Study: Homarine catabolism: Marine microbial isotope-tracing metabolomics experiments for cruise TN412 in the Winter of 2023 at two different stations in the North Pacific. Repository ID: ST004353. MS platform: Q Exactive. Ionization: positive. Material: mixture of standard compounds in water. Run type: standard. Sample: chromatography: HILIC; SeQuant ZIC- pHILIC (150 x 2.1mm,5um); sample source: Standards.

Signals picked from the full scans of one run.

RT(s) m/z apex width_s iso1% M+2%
182 340.348 2.9e4 6 - -
183 521.358 3.1e4 41 - -
183 168.069 2.4e4 18 - -
185 239.149 2.6e4 11 - -
186 294.952 9.3e4 48 - -
186 193.095 6.9e4 20 - -
186 236.073 4.1e4 63 - -
186 82.066 4.1e4 59 - -
186 108.081 3.0e4 28 - -
186 261.121 2.9e4 27 - -
186 123.117 2.4e4 15 - -
187 249.083 4.5e4 14 - -
187 223.097 4.3e4 42 - -
187 94.546 3.4e4 32 - -
187 112.051 3.0e4 9 - -
187 73.077 2.6e4 25 - -
187 101.071 2.3e4 9 - -
188 171.014 9.4e4 13 - -
188 106.053 2.5e4 8 - -
188 230.039 4.9e4 12 - -
188 231.073 3.7e4 17 - -
188 365.207 3.5e4 28 - -
188 163.076 3.1e4 21 - -
188 117.091 2.6e4 9 - -
188 87.056 2.5e4 17 - -
188 93.045 2.5e4 34 - -
188 506.040 2.2e4 11 - -
189 313.143 2.8e4 25 - -
190 285.181 2.3e4 6 - -
190 101.060 2.2e4 20 - -
191 109.102 3.3e4 9 - -
191 130.086 3.1e4 31 - -
191 288.944 2.7e4 21 - -
191 97.065 2.1e4 10 - -
191 112.076 2.0e4 10 - -
192 112.087 4.8e4 10 - -
192 230.140 3.1e4 22 - -
192 382.130 2.1e4 11 - -
193 420.146 2.2e4 11 - -
195 213.094 4.0e4 9 - -
195 112.421 3.8e4 6 - -
195 151.097 2.3e4 13 - -
196 226.053 2.6e4 18 - -
196 125.090 2.0e4 11 - -
197 112.420 4.1e4 13 - -
197 91.042 3.9e4 63 - -
197 166.046 2.5e4 6 - -
197 204.087 2.2e4 6 - -
198 233.112 3.7e4 15 - -
198 215.164 2.3e4 7 - -
199 112.175 2.7e4 19 - -
199 239.149 2.4e4 14 - -
199 310.310 2.4e4 19 - -
199 115.076 2.3e4 10 - -
199 158.045 4.5e4 26 - -
199 97.040 2.5e4 11 - -
199 84.045 2.1e4 11 - -
200 229.049 6.4e4 16 - -
200 312.229 3.3e4 21 - -
200 114.128 2.5e4 5 - -
200 168.069 2.4e4 11 - -
201 361.144 8.0e4 18 - -
201 248.170 6.1e4 26 - -
202 170.085 6.8e4 15 - -
202 412.251 5.0e4 16 - -
202 553.297 4.5e4 11 - -
202 423.183 2.8e4 11 - -
202 115.095 2.6e4 6 - -
202 340.348 2.2e4 14 - -
203 266.007 2.9e4 9 - -
204 111.805 5.7e4 24 - -
204 112.421 5.1e4 26 - -
204 338.068 4.9e4 20 - -
204 192.067 3.9e4 22 - -
204 109.102 3.3e4 9 - -
204 426.230 3.0e4 9 - -
204 117.103 2.8e4 10 - -
205 595.308 5.0e4 13 - -
205 166.098 4.7e4 13 - -
205 199.180 2.9e4 8 - -
205 293.010 2.7e4 7 - -
205 207.018 2.4e4 7 - -
206 722.374 6.7e4 10 - -
206 235.129 5.1e4 23 - -
207 285.098 6.2e4 20 - -
207 241.004 3.9e4 78 - -
208 473.958 4.6e4 7 - -
208 442.225 4.5e4 12 - -
209 380.078 5.0e4 29 - -
209 436.343 4.0e4 5 - -
209 70.066 8.6e4 40 - -
210 149.941 5.1e4 20 - -
210 474.201 4.5e4 18 - -
211 108.043 1.0e5 11 - -
211 314.992 5.2e4 19 - -
211 112.200 3.9e4 44 - -
212 492.324 6.0e4 17 - -
212 112.087 5.7e4 37 - -
212 297.041 4.5e4 5 - -
213 110.097 9.2e4 59 - -
213 423.167 8.3e4 11 - -
213 94.041 8.3e4 20 - -
213 361.165 5.2e4 6 - -
213 106.066 4.9e4 34 - -
213 107.071 4.9e4 45 - -
214 149.601 1.0e5 17 - -
214 150.556 9.4e4 15 - -
214 213.094 4.8e4 17 - -
214 153.139 3.9e4 8 - -
215 135.054 9.1e4 18 - -
215 133.051 7.1e4 17 - -
215 135.102 6.9e4 20 - -
216 511.163 8.9e4 12 - -
216 239.149 3.3e4 7 - -
217 178.123 7.4e4 64 - -
217 215.088 5.1e4 7 - -
217 228.232 5.0e4 42 - -
217 77.039 4.4e4 9 - -
217 119.036 3.5e4 5 - -
217 226.180 3.5e4 10 - -
218 105.045 8.0e4 24 - -
218 384.403 4.5e4 29 - -
218 217.089 3.6e4 31 - -
219 60.045 4.9e4 18 - -
219 111.056 4.2e4 7 - -
220 87.092 5.4e4 7 - -
221 116.017 5.7e4 109 - -
221 207.018 2.7e4 18 - -
222 275.091 6.6e4 24 - -
222 177.055 5.6e4 18 - -
222 114.128 3.0e4 21 - -
222 335.979 2.8e4 7 - -
223 126.092 3.9e4 12 - -
223 266.007 3.4e4 18 - -
224 318.028 4.8e4 54 - -
224 392.288 4.7e4 39 - -
224 131.118 4.0e4 65 - -
224 166.098 3.9e4 79 - -
224 112.200 3.1e4 39 - -
225 474.201 4.6e4 15 - -
225 117.066 3.1e4 9 - -
225 130.086 2.2e4 10 - -
226 77.039 4.4e4 7 - -
226 97.065 2.5e4 7 - -
227 84.064 4.1e4 36 - -
227 122.007 4.0e4 23 - -
228 91.030 1.0e5 101 - -
228 227.200 4.4e4 14 - -
228 112.175 4.4e4 25 - -
228 166.065 3.7e4 19 - -
229 115.095 3.7e4 29 - -
229 101.071 2.8e4 10 - -
230 95.044 4.3e4 27 - -
230 369.135 3.8e4 18 - -
230 94.546 3.4e4 37 - -
231 116.071 4.0e4 14 - -
231 97.040 3.6e4 11 - -
232 252.109 9.6e4 26 - -
232 399.109 6.2e4 118 - -
232 230.140 3.7e4 7 - -
233 112.087 4.3e4 6 - -
233 112.421 4.1e4 9 - -
233 85.077 2.7e4 12 - -
233 97.076 2.6e4 14 - -
233 429.279 2.6e4 6 - -
233 101.060 2.3e4 11 - -
234 274.057 3.4e4 12 - -
234 199.181 3.4e4 33 - -
235 339.088 3.2e4 22 - -
235 357.099 2.1e4 13 - -
236 191.111 3.3e4 29 - -
236 215.164 2.1e4 8 - -
237 235.129 5.0e4 22 - -
237 97.089 4.6e4 10 - -
238 84.045 3.1e4 14 - -
238 102.128 2.3e4 17 - -
238 100.040 2.3e4 9 - -
238 144.928 2.2e4 12 - -
238 166.050 2.0e4 10 - -
239 226.053 2.3e4 13 - -
240 107.086 3.2e4 12 - -
240 115.039 2.1e4 9 - -
241 139.123 3.9e4 45 - -
241 429.279 2.3e4 13 - -
241 106.053 2.2e4 5 - -
242 158.045 4.5e4 15 - -
242 118.123 4.2e4 34 - -
242 112.051 3.3e4 9 - -
242 169.122 2.7e4 57 - -
243 190.045 5.1e4 16 - -
243 112.421 4.4e4 8 - -
243 165.068 2.7e4 9 - -
243 172.097 2.6e4 7 - -
244 128.071 3.8e4 85 - -
244 193.002 2.3e4 25 - -
244 310.311 2.2e4 10 - -
244 108.081 3.5e4 65 - -
244 520.355 3.3e4 40 - -
244 115.076 2.6e4 7 - -
244 97.077 2.1e4 9 - -
